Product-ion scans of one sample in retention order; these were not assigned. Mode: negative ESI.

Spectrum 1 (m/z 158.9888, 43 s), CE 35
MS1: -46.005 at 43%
mass:56.8047 intensity:1, mass:57.2295 intensity:2, mass:59.0135 intensity:100, mass:60.1992 intensity:2, mass:61.0175 intensity:6, mass:94.6517 intensity:2, mass:116.3970 intensity:2, mass:116.6154 intensity:2, mass:135.8025 intensity:2

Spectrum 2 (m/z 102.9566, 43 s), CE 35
mass:51.1192 intensity:51, mass:51.3035 intensity:53, mass:57.5981 intensity:63, mass:59.0134 intensity:100, mass:61.8387 intensity:53, mass:67.9539 intensity:55, mass:71.2438 intensity:50, mass:76.1475 intensity:49, mass:84.1780 intensity:60, mass:89.6713 intensity:60, mass:99.8176 intensity:64

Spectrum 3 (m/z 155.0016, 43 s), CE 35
mass:59.0135 intensity:100, mass:76.9695 intensity:3, mass:110.8599 intensity:1, mass:143.9628 intensity:1

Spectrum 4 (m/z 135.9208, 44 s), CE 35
mass:59.0136 intensity:18, mass:61.9880 intensity:100, mass:65.0644 intensity:16, mass:107.0494 intensity:18, mass:131.9902 intensity:17

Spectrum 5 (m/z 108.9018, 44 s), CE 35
mass:51.1596 intensity:79, mass:56.0513 intensity:85, mass:65.5396 intensity:87, mass:68.6387 intensity:100, mass:79.6553 intensity:90, mass:93.5279 intensity:83

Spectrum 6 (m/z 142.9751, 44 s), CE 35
mass:50.1148 intensity:1, mass:59.0135 intensity:100, mass:62.5377 intensity:1, mass:64.0326 intensity:1, mass:120.3457 intensity:1, mass:139.7849 intensity:1

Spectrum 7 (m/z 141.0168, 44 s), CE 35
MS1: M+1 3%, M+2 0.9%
mass:59.0135 intensity:100, mass:103.0018 intensity:1

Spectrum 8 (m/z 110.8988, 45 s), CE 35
mass:82.2473 intensity:100

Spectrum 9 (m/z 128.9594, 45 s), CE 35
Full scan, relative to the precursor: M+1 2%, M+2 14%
mass:50.4068 intensity:75, mass:51.0212 intensity:77, mass:60.5139 intensity:85, mass:65.2024 intensity:81, mass:68.3116 intensity:100, mass:68.7127 intensity:86, mass:71.8254 intensity:77, mass:88.7101 intensity:91, mass:99.5070 intensity:79

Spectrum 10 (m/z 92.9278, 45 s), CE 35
mass:53.4778 intensity:49, mass:58.1054 intensity:48, mass:58.5529 intensity:46, mass:59.2560 intensity:44, mass:60.8348 intensity:45, mass:65.0141 intensity:100, mass:65.9979 intensity:67, mass:71.6542 intensity:48, mass:73.1552 intensity:52, mass:81.5484 intensity:50, mass:83.9989 intensity:54, mass:87.4059 intensity:47

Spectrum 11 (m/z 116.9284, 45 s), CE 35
mass:59.0134 intensity:26, mass:68.9747 intensity:7, mass:74.0639 intensity:9, mass:99.9254 intensity:100, mass:116.9282 intensity:51

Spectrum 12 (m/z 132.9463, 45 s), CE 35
mass:59.0134 intensity:100, mass:90.0667 intensity:21, mass:108.8846 intensity:21

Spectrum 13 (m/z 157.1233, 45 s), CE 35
mass:59.0135 intensity:100

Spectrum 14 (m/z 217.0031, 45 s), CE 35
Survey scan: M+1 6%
mass:55.6839 intensity:13, mass:59.0135 intensity:100, mass:79.1640 intensity:12, mass:92.1936 intensity:12, mass:99.3868 intensity:11, mass:149.7080 intensity:11, mass:174.9916 intensity:19

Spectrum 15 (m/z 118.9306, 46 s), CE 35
mass:59.0135 intensity:100

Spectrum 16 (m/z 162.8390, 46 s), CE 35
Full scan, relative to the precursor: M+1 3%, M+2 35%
mass:61.9880 intensity:51, mass:73.0991 intensity:21, mass:138.1440 intensity:21, mass:162.8381 intensity:100

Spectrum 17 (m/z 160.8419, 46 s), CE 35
mass:52.2680 intensity:16, mass:52.9641 intensity:14, mass:54.3051 intensity:13, mass:55.2537 intensity:14, mass:59.0135 intensity:37, mass:68.7730 intensity:17, mass:83.6082 intensity:16, mass:143.3480 intensity:14, mass:160.8416 intensity:100

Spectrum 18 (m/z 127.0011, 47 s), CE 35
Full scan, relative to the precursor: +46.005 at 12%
mass:53.9005 intensity:9, mass:59.0135 intensity:100, mass:59.9557 intensity:8, mass:117.1406 intensity:9

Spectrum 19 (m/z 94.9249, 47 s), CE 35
mass:50.5391 intensity:81, mass:50.9033 intensity:79, mass:53.6485 intensity:78, mass:54.7390 intensity:85, mass:60.5532 intensity:90, mass:72.6278 intensity:80, mass:81.4636 intensity:88, mass:86.4418 intensity:100, mass:88.6975 intensity:99

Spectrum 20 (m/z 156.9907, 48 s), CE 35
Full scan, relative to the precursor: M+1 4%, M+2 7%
mass:59.0135 intensity:100

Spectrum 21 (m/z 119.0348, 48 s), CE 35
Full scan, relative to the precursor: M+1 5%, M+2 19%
mass:59.0135 intensity:100

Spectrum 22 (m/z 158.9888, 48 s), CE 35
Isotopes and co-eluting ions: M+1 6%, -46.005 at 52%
mass:59.0135 intensity:100, mass:60.0168 intensity:3, mass:61.0176 intensity:5, mass:70.0314 intensity:2

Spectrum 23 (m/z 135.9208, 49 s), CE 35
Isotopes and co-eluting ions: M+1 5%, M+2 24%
mass:59.0075 intensity:16, mass:61.9880 intensity:100, mass:66.9247 intensity:14, mass:111.0468 intensity:15

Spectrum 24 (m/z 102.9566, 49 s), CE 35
mass:56.7068 intensity:55, mass:57.3290 intensity:48, mass:59.0134 intensity:100, mass:62.4540 intensity:50, mass:69.4998 intensity:49

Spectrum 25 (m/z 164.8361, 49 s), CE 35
mass:78.8938 intensity:92, mass:104.0622 intensity:99, mass:135.9954 intensity:84, mass:141.1033 intensity:100

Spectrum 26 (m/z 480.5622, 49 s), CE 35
mass:108.9017 intensity:100, mass:110.8985 intensity:38, mass:147.9744 intensity:10, mass:149.9900 intensity:14, mass:150.0024 intensity:12, mass:150.0086 intensity:15, mass:152.0947 intensity:10, mass:216.9961 intensity:10, mass:254.1894 intensity:9, mass:256.7684 intensity:10, mass:258.7640 intensity:27, mass:337.7557 intensity:12, mass:391.0972 intensity:10, mass:476.6766 intensity:10

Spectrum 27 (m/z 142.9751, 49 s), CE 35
mass:59.0135 intensity:100, mass:65.4443 intensity:1, mass:83.0649 intensity:2, mass:88.4698 intensity:1, mass:89.6002 intensity:1, mass:93.8223 intensity:1, mass:97.8366 intensity:1, mass:126.4498 intensity:2

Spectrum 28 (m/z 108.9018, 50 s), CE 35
mass:62.7799 intensity:66, mass:90.7673 intensity:70, mass:91.6418 intensity:61, mass:102.2072 intensity:64, mass:104.2272 intensity:62, mass:107.2935 intensity:73, mass:108.9013 intensity:100

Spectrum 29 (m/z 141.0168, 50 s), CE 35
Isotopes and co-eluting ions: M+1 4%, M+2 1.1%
mass:59.0135 intensity:100

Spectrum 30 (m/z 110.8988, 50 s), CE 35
mass:50.5587 intensity:89, mass:52.5650 intensity:100, mass:89.7205 intensity:94, mass:109.2403 intensity:87

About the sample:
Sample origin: Vibrio cholerae
Mass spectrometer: Thermo Fusion Orbitrap
Strain: N16961 background
Genotype: wild type
Material: bacterial cells
Method: hilic neg
This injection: sample source: Bacterial origin
Dataset: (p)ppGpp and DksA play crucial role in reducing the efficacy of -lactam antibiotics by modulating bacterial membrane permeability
